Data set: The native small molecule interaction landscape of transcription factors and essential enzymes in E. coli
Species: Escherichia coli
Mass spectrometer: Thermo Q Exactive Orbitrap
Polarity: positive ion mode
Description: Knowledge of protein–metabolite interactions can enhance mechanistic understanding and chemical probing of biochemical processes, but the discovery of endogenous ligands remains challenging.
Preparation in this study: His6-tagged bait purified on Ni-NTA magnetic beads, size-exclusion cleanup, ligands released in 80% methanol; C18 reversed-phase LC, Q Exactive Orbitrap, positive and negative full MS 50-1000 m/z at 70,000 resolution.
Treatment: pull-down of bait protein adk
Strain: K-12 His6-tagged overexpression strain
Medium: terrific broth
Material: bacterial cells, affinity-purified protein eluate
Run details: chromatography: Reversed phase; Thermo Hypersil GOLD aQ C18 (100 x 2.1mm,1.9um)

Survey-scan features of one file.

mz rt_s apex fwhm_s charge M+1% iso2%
511.844 66 3.9e5 7 - - -
1162.665 66 3.9e5 8 - - -
709.943 66 3.8e5 19 - - -
1246.649 66 3.7e5 8 - - -
994.701 66 3.5e5 9 - - -
1392.629 66 3.5e5 6 - - -
638.833 66 3.4e5 10 - - -
1370.650 66 3.3e5 9 - - -
266.943 66 3.2e5 8 - - -
1184.645 66 3.1e5 8 - - -
1330.628 66 2.9e5 7 - - -
1001.907 66 2.7e5 9 - - -
1250.591 66 2.7e5 8 - - -
1454.625 66 2.7e5 12 - - -
1400.517 66 2.6e5 7 - - -
660.815 66 2.5e5 10 - - -
682.797 66 2.5e5 10 - - -
1085.888 66 2.4e5 8 - - -
1038.663 66 2.4e5 8 - - -
1312.592 66 2.4e5 7 - - -
833.943 66 2.4e5 21 - - -
1253.851 66 2.3e5 13 - - -
1166.610 66 2.2e5 9 - - -
888.741 66 2.1e5 12 - - -
1107.869 66 2.1e5 8 - - -
1334.553 66 2.0e5 7 - - -
889.744 66 2.0e5 9 - - -
844.723 66 2.0e5 7 - - -
400.902 66 1.8e5 9 - - -
775.888 66 1.8e5 9 - - -
537.981 66 1.7e5 13 - - -
1391.288 66 1.7e5 26 - - -
837.887 66 1.6e5 14 - - -
499.017 66 1.5e5 15 - - -
811.960 66 1.5e5 16 - - -
1129.850 66 1.0e5 8 - - -
486.863 67 8.1e6 12 1 9 3
296.917 67 7.1e6 19 1 6 -
548.864 67 5.0e6 12 1 10 5
252.927 67 4.8e6 14 1 3 -
380.899 67 4.5e6 14 1 7 -
716.828 67 4.0e6 10 1 10 6
800.810 67 2.7e6 10 1 12 7
906.774 67 2.5e6 9 1 11 -
822.791 67 2.3e6 9 1 13 -
884.792 67 2.3e6 9 1 9 7
698.764 67 1.9e6 9 - - -
610.864 67 1.7e6 13 1 9 -
212.935 67 1.6e6 18 - - -
778.828 67 1.2e6 9 1 12 -
932.701 67 1.1e6 9 1 11 -
398.884 67 1.0e6 8 - - -
976.663 67 9.7e5 9 - - -
1030.774 67 9.5e5 7 - - -
358.917 67 9.4e5 18 - - -
1326.685 67 8.9e5 8 1 23 -
1096.720 67 8.6e5 8 - - -
844.773 67 7.6e5 9 - - -
620.796 67 6.9e5 10 - - -
442.900 67 6.7e5 14 - - -
1348.666 67 6.4e5 8 - - -
1228.585 67 5.6e5 7 - - -
1114.756 67 5.5e5 10 - - -
1224.666 67 5.1e5 6 - - -
946.792 67 5.1e5 10 - - -
1410.666 67 4.9e5 8 - - -
888.709 67 3.7e5 7 - - -
532.869 67 3.4e5 10 - - -
448.886 67 3.4e5 8 - - -
1308.646 67 3.3e5 6 - - -
1494.646 67 3.2e5 7 - - -
1060.646 67 3.1e5 10 - - -
235.332 67 3.0e5 20 - - -
855.925 67 2.7e5 12 - - -
793.925 67 2.5e5 14 - - -
731.924 67 2.4e5 19 - - -
1294.555 67 2.4e5 8 - - -
700.833 67 2.4e5 12 - - -
1206.628 67 2.3e5 6 - - -
382.889 67 1.9e5 12 - - -
510.887 67 1.8e5 14 - - -
678.850 67 1.7e5 7 - - -
477.010 67 1.3e5 21 - - -
136.112 68 2.1e6 15 1 11 -
862.810 68 4.7e5 10 - - -
771.942 68 3.4e5 16 - - -
187.113 68 3.0e5 23 - - -
815.907 68 2.7e5 13 - - -
393.028 68 2.6e5 10 - - -
647.942 68 2.2e5 12 - - -
528.848 68 1.9e5 13 - - -
229.140 68 1.5e5 16 - - -
939.906 68 1.5e5 12 - - -
316.906 68 1.4e5 6 - - -
1472.663 68 1.4e5 9 - - -
165.136 68 9.5e4 13 - - -
150.127 70 2.0e6 14 - - -
116.143 70 1.6e6 13 1 8 -
183.185 70 5.0e5 27 - - -
633.849 70 3.6e5 13 1 63 -
848.718 70 3.1e5 10 - - -
164.143 70 2.7e5 15 - - -
250.891 70 2.6e5 22 - - -
356.854 70 2.1e5 14 - - -
158.153 70 2.0e5 5 - - -
1169.868 70 1.9e5 14 - - -
466.886 70 1.8e5 10 - - -
396.847 70 1.8e5 12 - - -
170.177 70 1.7e5 21 - - -
162.127 70 1.2e5 15 - - -
942.748 70 1.2e5 7 - - -
355.897 70 1.1e5 11 - - -
603.978 71 4.0e5 20 - - -
199.216 71 2.3e5 41 - - -
917.924 71 2.3e5 18 - - -
178.158 71 2.3e5 18 - - -
270.893 71 1.4e5 14 - - -
186.109 72 3.3e6 31 - - -
248.930 72 4.0e5 14 - - -
235.140 72 1.7e5 18 - - -
382.903 72 1.5e5 13 - - -
353.035 72 1.4e5 32 - - -
899.888 72 1.3e5 11 - - -
123.091 72 1.2e5 15 - - -
265.133 72 1.1e5 12 - - -
604.955 72 9.5e4 15 - - -
280.922 73 1.2e5 6 - - -
224.881 74 2.4e5 32 - - -
330.845 78 2.0e5 27 - - -
222.086 78 1.1e5 40 - - -
344.019 79 1.1e5 27 - - -
396.816 80 9.3e4 17 - - -
290.852 81 2.3e5 28 - - -
392.050 84 1.0e5 20 - - -
235.334 85 1.4e5 18 - - -
469.147 89 1.5e5 28 - - -
118.089 90 3.1e5 34 - - -
184.888 90 2.7e5 47 - - -
297.212 90 2.6e5 16 - - -
363.183 91 1.1e5 16 - - -
257.219 92 7.9e5 20 1 13 -
260.063 93 1.0e5 23 - - -
162.906 95 1.1e5 29 - - -
118.157 103 2.2e5 8 - - -
118.091 103 1.3e5 8 - - -
203.241 107 1.5e5 8 - - -
118.156 110 1.7e5 19 - - -
203.243 112 9.1e4 9 - - -
356.854 121 1.1e5 29 - - -
144.927 123 1.1e6 37 - - -
250.891 123 2.6e5 35 - - -
290.883 123 2.5e5 28 - - -
184.919 126 2.2e5 29 - - -
115.964 132 9.6e4 68 - - -
155.154 135 1.4e5 60 - - -
118.089 135 1.2e5 12 - - -
265.136 135 1.2e5 37 - - -
118.088 138 1.5e5 38 - - -
156.078 138 1.2e5 74 - - -
265.132 144 1.4e5 67 - - -
304.096 148 1.2e5 54 - - -
265.361 149 1.4e5 122 - - -
268.256 152 2.1e5 294 - - -
709.150 153 1.3e5 234 - - -
265.130 153 1.2e5 23 - - -
199.073 153 9.2e4 51 - - -
265.366 155 1.1e5 15 - - -
321.167 156 3.2e5 69 - - -
177.055 156 2.3e5 56 - - -
492.403 158 1.8e5 124 - - -
164.127 164 2.0e5 116 - - -
323.163 164 1.3e5 42 - - -
203.247 167 3.5e5 106 - - -
218.082 167 2.9e5 71 - - -
265.365 167 1.3e5 27 - - -
118.088 170 1.6e5 33 - - -
362.194 171 1.4e5 60 - - -
157.988 171 1.3e5 106 - - -
118.156 174 2.1e5 35 - - -
293.172 176 1.0e5 56 - - -
302.100 178 3.3e5 77 - - -
258.216 183 9.1e4 55 - - -
265.135 188 1.1e5 8 - - -
118.157 189 1.9e5 13 - - -
141.102 189 1.2e5 49 - - -
116.962 192 1.2e5 18 - - -
116.143 196 2.2e5 128 - - -
265.366 201 9.5e4 10 - - -
118.088 205 2.0e5 29 - - -
265.130 206 1.2e5 40 - - -
150.127 210 2.9e5 77 - - -
170.177 210 1.3e5 49 - - -
265.137 217 9.2e4 15 - - -
252.120 223 9.3e4 6 - - -
469.147 224 1.5e5 123 - - -
265.136 232 9.5e4 17 - - -
199.216 234 3.3e5 47 - - -
235.335 234 1.0e5 23 - - -
118.088 235 2.3e5 22 - - -
235.143 235 1.2e5 26 - - -
403.176 243 2.6e5 110 - - -
265.364 246 1.5e5 28 - - -
156.990 252 1.2e5 27 - - -
118.088 255 2.0e5 20 - - -
203.243 257 1.1e5 14 - - -
120.138 257 9.1e4 18 - - -
118.158 262 1.5e5 15 - - -
118.088 265 2.3e5 24 - - -
178.158 266 1.6e5 22 - - -
267.254 267 1.7e6 414 - - -
389.282 270 1.3e5 15 - - -
118.156 276 2.1e5 17 - - -
164.143 278 1.2e5 41 - - -
369.313 283 1.6e5 9 - - -
363.183 284 2.5e5 105 - - -
118.157 286 2.1e5 13 - - -
265.365 288 1.2e5 31 - - -
265.360 289 1.1e5 15 - - -
480.298 293 1.2e5 56 - - -
118.088 294 2.4e5 27 - - -
265.132 294 1.5e5 119 - - -
265.136 301 1.2e5 34 - - -
293.243 302 9.9e4 48 - - -
235.141 304 1.6e5 32 - - -
203.242 306 9.5e4 8 - - -
118.157 307 2.6e5 25 - - -
203.247 315 3.7e5 32 - - -
235.139 316 1.0e5 17 - - -
183.149 316 9.5e4 11 - - -
300.264 316 9.4e4 22 - - -
118.156 317 2.5e5 9 - - -
235.335 317 1.5e5 31 - - -
265.361 317 1.3e5 28 - - -
536.234 323 1.0e5 18 - - -
235.141 325 1.4e5 32 - - -
118.089 326 2.6e5 43 - - -
279.263 327 1.2e5 15 - - -
116.143 328 5.8e6 10 1 8 -
363.147 328 9.3e4 50 - - -
383.329 332 1.7e5 6 - - -
235.332 332 1.5e5 17 - - -
118.087 335 2.2e5 9 - - -
469.147 339 1.3e5 32 - - -
128.953 341 9.0e5 38 - - -
146.153 341 1.0e5 14 - - -
180.096 342 5.0e5 48 - - -
235.143 342 1.3e5 10 - - -
124.109 344 3.5e5 46 - - -
168.945 344 9.9e4 24 - - -
297.212 345 6.6e5 148 1 16 -
141.107 345 2.5e5 44 - - -
246.068 346 2.3e5 48 - - -
234.917 346 9.2e4 23 - - -
286.061 348 2.4e5 38 - - -
480.298 348 1.4e5 18 - - -
178.158 349 3.1e5 37 1 16 -
186.109 349 2.3e5 41 - - -
150.127 349 1.5e5 46 - - -
403.176 351 2.4e5 47 - - -
118.158 356 2.8e5 17 - - -
235.335 356 1.6e5 29 - - -
363.183 358 2.5e5 52 - - -
265.134 358 1.5e5 32 - - -
267.246 362 1.1e5 24 - - -
265.365 363 1.4e5 39 - - -
118.158 364 2.7e5 6 - - -
118.088 365 3.1e5 33 - - -
235.139 365 1.6e5 17 - - -
265.361 370 1.3e5 32 - - -
386.373 370 1.3e5 13 - - -
118.156 373 3.4e5 11 - - -
324.169 373 9.4e4 30 - - -
118.088 374 3.5e5 9 - - -
235.333 374 1.9e5 20 - - -
397.345 376 2.6e5 5 - - -
209.201 379 1.1e5 35 - - -
397.136 382 1.1e5 44 - - -
293.243 382 9.1e4 48 - - -
321.183 383 1.8e6 106 - - -
118.156 383 3.3e5 5 - - -
118.090 386 2.5e5 6 - - -
164.127 386 1.9e5 110 - - -
235.143 387 2.2e5 25 - - -
363.147 387 1.8e5 61 - - -
265.365 389 1.2e5 26 - - -
118.155 393 2.2e5 10 - - -
265.134 393 1.3e5 31 - - -
425.376 394 2.4e5 16 - - -
118.157 397 4.4e5 10 - - -
118.087 397 3.1e5 6 - - -
361.149 397 2.7e5 57 - - -
458.338 397 2.0e5 14 1 33 -
265.362 397 1.4e5 83 - - -
403.109 398 1.2e5 29 - - -
128.953 398 1.1e5 32 - - -
365.147 399 3.2e5 68 - - -
366.149 401 2.3e5 51 - - -
1067.416 402 9.8e4 160 - - -
364.148 403 3.2e5 58 - - -
160.133 403 1.1e5 30 - - -
487.365 403 1.1e5 5 - - -
203.243 404 1.0e5 39 - - -
425.376 406 3.0e6 6 1 26 -
441.371 406 7.6e5 4 1 14 -
124.109 406 1.4e5 57 - - -
265.136 407 9.1e4 16 - - -
534.354 408 2.9e5 5 - - -
550.268 408 2.3e5 9 - - -
651.388 408 2.0e5 5 - - -
235.144 409 1.8e5 15 - - -
369.150 410 2.1e5 64 - - -
322.185 412 3.2e5 89 - - -
192.174 413 1.1e5 42 - - -
578.380 414 3.7e5 6 1 20 -
293.242 414 1.0e5 9 - - -
116.143 415 2.5e6 56 1 10 -
381.127 415 1.0e5 19 - - -
118.088 417 5.3e5 17 - - -
622.407 418 2.2e5 5 - - -
468.331 418 1.7e5 31 - - -
365.132 418 1.1e5 27 - - -
666.433 420 1.8e5 6 - - -
329.246 420 1.1e5 23 - - -
547.412 423 1.4e5 11 - - -
265.132 423 1.3e5 23 - - -
710.458 423 1.3e5 6 - - -
118.156 424 5.5e5 12 - - -
123.091 424 1.4e5 85 - - -
121.130 424 1.1e5 14 - - -
499.392 424 1.0e5 5 - - -
105.138 425 1.2e5 33 - - -
367.148 427 4.5e5 64 - - -
118.088 428 5.8e5 5 - - -
118.094 428 1.2e5 10 - - -
343.295 429 1.0e6 6 - - -
460.410 429 7.2e5 6 1 21 -
444.414 429 3.5e5 7 - - -
319.167 430 2.5e5 84 - - -
1067.353 430 1.6e5 347 - - -
484.326 431 1.3e5 9 - - -
203.243 431 1.1e5 14 - - -
301.284 434 1.2e5 6 - - -
501.407 435 1.1e7 7 1 30 6
517.402 435 2.7e6 7 1 30 -
533.397 435 1.2e6 7 1 29 -
523.374 435 4.6e5 8 1 40 -
390.264 435 4.4e5 7 - - -
469.403 436 2.1e8 5 1 26 3
485.397 436 4.9e7 5 1 28 4
501.392 436 1.7e7 5 1 27 4
574.264 436 3.6e5 5 - - -
441.371 436 3.2e5 5 - - -
789.528 436 2.8e5 5 1 46 -
507.379 436 2.2e5 5 - - -
475.613 436 1.8e5 5 - - -
406.258 436 1.8e5 6 - - -
666.433 436 1.2e5 11 - - -
545.355 436 9.4e4 10 - - -
294.179 436 9.1e4 12 - - -
622.406 437 1.4e5 6 - - -
293.243 437 1.1e5 21 - - -
488.299 439 3.7e6 6 1 24 -
504.294 439 6.2e5 5 - - -
754.484 439 1.8e5 7 - - -
353.207 439 1.7e5 39 - - -
710.458 439 1.6e5 10 - - -
186.110 439 1.2e5 58 - - -
525.428 440 1.8e6 5 - - -
409.161 440 1.4e6 5 - - -
526.276 440 1.0e6 5 1 38 -
118.157 440 7.2e5 23 - - -
798.510 440 1.5e5 6 - - -
541.423 441 4.3e5 5 - - -
527.423 441 2.4e5 8 - - -
515.423 442 2.4e7 7 1 31 4
644.471 442 3.3e5 5 - - -
516.316 442 1.9e5 25 - - -
131.154 442 1.6e5 23 - - -
842.537 442 1.6e5 7 - - -
258.217 442 1.0e5 6 - - -
930.588 442 9.6e4 6 - - -
531.418 443 5.1e6 7 1 33 -
547.413 443 3.0e6 7 1 34 -
483.418 443 1.2e6 6 1 32 -
118.088 443 7.0e5 11 - - -
499.412 443 4.1e5 5 - - -
569.394 443 3.8e5 7 1 32 -
518.421 443 3.7e5 6 - - -
141.102 443 1.3e5 40 - - -
265.132 443 9.7e4 25 - - -
877.774 445 1.1e5 202 - - -
513.429 446 1.6e6 5 - - -
425.376 446 9.3e4 8 - - -
297.211 447 1.4e5 14 - - -
180.101 447 1.1e5 17 - - -
541.439 449 2.6e5 9 1 54 -
477.379 450 2.4e6 5 1 27 -
557.454 450 1.4e6 5 - - -
235.336 450 3.3e5 20 - - -
466.295 450 1.7e5 7 - - -
